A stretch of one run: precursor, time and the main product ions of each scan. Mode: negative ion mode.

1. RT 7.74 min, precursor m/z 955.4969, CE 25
819.520=999;
281.250=793;
327.236=567;
283.244=180;
713.018=115;
229.195=111;
332.128=111;
346.823=107;
545.117=97;
280.910=97;
152.997=90;
261.246=89;
75.101=88;
543.589=86

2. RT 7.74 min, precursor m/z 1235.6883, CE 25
306.086=999;
328.068=667;
87.008=459;
1167.711=418;
1189.653=407;
218.006=306;
290.090=269;
1226.315=248;
1023.939=239;
121.057=218;
211.905=201;
259.869=192;
103.021=189;
160.800=189

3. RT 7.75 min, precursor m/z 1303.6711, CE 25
138.515=999;
134.223=899;
159.938=811

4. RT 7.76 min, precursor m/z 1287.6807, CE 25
290.089=999;
1151.711=556;
87.008=473;
312.072=437;
1173.688=342;
387.966=221

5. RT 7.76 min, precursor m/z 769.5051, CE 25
769.514=999;
277.219=910;
255.234=781;
279.235=545;
305.250=473;
281.251=458;
253.219=412;
298.008=406;
303.232=378;
94.924=372;
417.746=342;
472.042=332

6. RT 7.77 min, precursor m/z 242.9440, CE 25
174.956=999;
146.961=269

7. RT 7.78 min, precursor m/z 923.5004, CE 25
112.985=999;
180.973=109;
248.961=48;
659.512=30

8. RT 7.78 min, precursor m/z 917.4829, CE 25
174.956=999;
242.943=123;
146.961=103;
112.985=24;
301.907=23

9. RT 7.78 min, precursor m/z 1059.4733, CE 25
112.985=999;
248.960=435;
180.973=245;
819.744=125;
362.808=116;
153.017=96;
149.110=90

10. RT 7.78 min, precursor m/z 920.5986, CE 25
874.589=999;
179.055=315;
161.044=270;
101.024=261;
174.956=251;
694.527=249;
89.023=227;
399.991=176;
532.474=176;
254.784=154;
243.849=150;
143.035=150;
458.502=145;
103.005=139;
116.107=138;
419.687=137;
81.033=135;
163.154=135;
109.091=133;
83.067=129

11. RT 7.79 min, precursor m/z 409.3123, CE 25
409.313=999;
301.902=17;
189.826=10;
96.033=8

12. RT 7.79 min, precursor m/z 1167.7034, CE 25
306.084=999;
1167.700=451;
87.008=398;
158.045=149;
218.068=92;
359.714=88;
1024.723=84;
75.008=81;
607.752=80;
110.102=74;
287.779=68

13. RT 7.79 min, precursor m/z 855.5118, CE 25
112.985=999;
180.973=99;
659.517=82

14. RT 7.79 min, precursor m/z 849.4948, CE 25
174.956=999;
146.961=220;
118.966=34

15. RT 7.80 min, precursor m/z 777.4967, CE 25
102.956=999;
659.518=148;
225.680=49;
81.869=39

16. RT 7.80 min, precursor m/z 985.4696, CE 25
174.956=999;
242.944=550;
146.961=57;
100.064=28;
311.070=25;
526.249=25;
98.116=24

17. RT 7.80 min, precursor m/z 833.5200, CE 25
158.978=999;
130.983=302;
115.920=225;
281.251=76;
727.486=70;
91.072=56;
114.988=54;
127.925=46

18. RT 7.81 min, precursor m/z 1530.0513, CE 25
112.985=999;
659.516=221;
180.973=83;
301.903=48;
112.288=30;
90.285=28

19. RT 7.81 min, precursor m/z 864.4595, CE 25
267.968=999;
548.230=209;
78.958=169;
520.202=122;
495.881=113

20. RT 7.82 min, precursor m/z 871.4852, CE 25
112.985=999;
659.521=221;
208.206=112;
419.678=103

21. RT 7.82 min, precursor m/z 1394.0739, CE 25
659.516=999;
168.043=59;
78.958=33;
719.526=22

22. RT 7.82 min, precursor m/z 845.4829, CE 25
307.266=999;
102.956=768;
327.234=281;
659.520=165;
283.244=104;
112.985=82;
170.944=79;
569.633=70;
766.131=64;
139.172=63

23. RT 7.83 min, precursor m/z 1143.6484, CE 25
1143.651=999;
75.441=86;
97.793=83;
101.513=81;
152.760=77

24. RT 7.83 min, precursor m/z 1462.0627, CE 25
112.985=999;
659.515=352

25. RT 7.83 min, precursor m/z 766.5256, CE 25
243.197=999;
271.228=987;
255.234=772;
706.522=487;
227.202=463;
660.517=128;
89.023=103

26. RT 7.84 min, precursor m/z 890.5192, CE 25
112.985=999;
607.190=44;
143.893=42;
652.528=42;
392.482=42;
598.401=39;
99.903=39;
167.125=37

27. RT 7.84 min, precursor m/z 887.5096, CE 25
819.521=999;
281.251=843;
327.235=617;
283.243=234;
152.995=130;
860.214=118;
96.102=112

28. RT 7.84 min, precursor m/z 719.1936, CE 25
659.516=999;
168.043=173;
78.958=42

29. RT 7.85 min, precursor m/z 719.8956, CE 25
659.516=999;
168.043=265;
660.519=244;
78.958=85

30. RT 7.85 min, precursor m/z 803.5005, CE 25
659.517=999;
128.959=238;
301.949=214;
253.219=172;
352.842=132;
181.232=124;
270.199=120;
528.222=119;
451.996=118

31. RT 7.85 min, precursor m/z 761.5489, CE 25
701.525=999;
168.042=497;
282.253=224;
281.249=221;
227.202=180;
78.958=151;
567.128=126;
338.753=122;
359.933=121;
232.838=111;
303.674=104;
81.934=94

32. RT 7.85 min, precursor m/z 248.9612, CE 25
112.985=999;
180.910=106;
180.974=28

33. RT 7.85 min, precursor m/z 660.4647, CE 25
168.043=999;
78.958=349;
169.046=124;
122.985=47

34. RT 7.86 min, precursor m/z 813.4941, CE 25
253.218=999;
281.249=949;
745.505=882;
136.904=75

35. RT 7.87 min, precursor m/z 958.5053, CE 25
112.985=999;
180.974=119;
737.295=79;
364.654=75;
174.956=71;
361.368=68;
348.233=65;
132.064=64

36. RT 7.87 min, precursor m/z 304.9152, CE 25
174.956=999;
146.961=154;
304.917=27;
126.905=21

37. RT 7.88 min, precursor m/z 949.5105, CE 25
881.522=999;
241.013=236;
255.234=211;
391.228=171;
301.949=110;
553.280=106;
745.513=106;
327.236=95;
926.509=88;
253.217=83;
259.028=81;
328.996=78;
152.996=70;
129.062=67;
223.004=67;
112.985=64;
183.935=64;
590.715=64

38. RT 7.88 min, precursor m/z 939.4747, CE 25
112.985=999;
382.443=189;
396.913=179;
463.482=153

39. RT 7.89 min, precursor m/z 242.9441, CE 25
174.956=999;
146.961=272

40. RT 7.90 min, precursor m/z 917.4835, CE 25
174.956=999;
146.961=117;
242.945=112;
112.986=64;
102.956=53;
301.903=47;
282.796=34;
492.200=34;
507.016=31;
110.010=29;
259.917=27

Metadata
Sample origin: Homo sapiens
Instrument: ABI Sciex 6600 TripleTOF
Study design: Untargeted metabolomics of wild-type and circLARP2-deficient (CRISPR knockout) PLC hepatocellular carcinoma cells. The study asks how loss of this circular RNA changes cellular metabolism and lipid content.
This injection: material: Cultured cells; strain: PLC/PRF/5 (PLC) hepatocellular carcinoma cell line; genotype: circLARP2 knockout; chromatography: HILIC; ACQUITY UPLC BEH Amide (100 x 2.1mm,1.7um)
Title: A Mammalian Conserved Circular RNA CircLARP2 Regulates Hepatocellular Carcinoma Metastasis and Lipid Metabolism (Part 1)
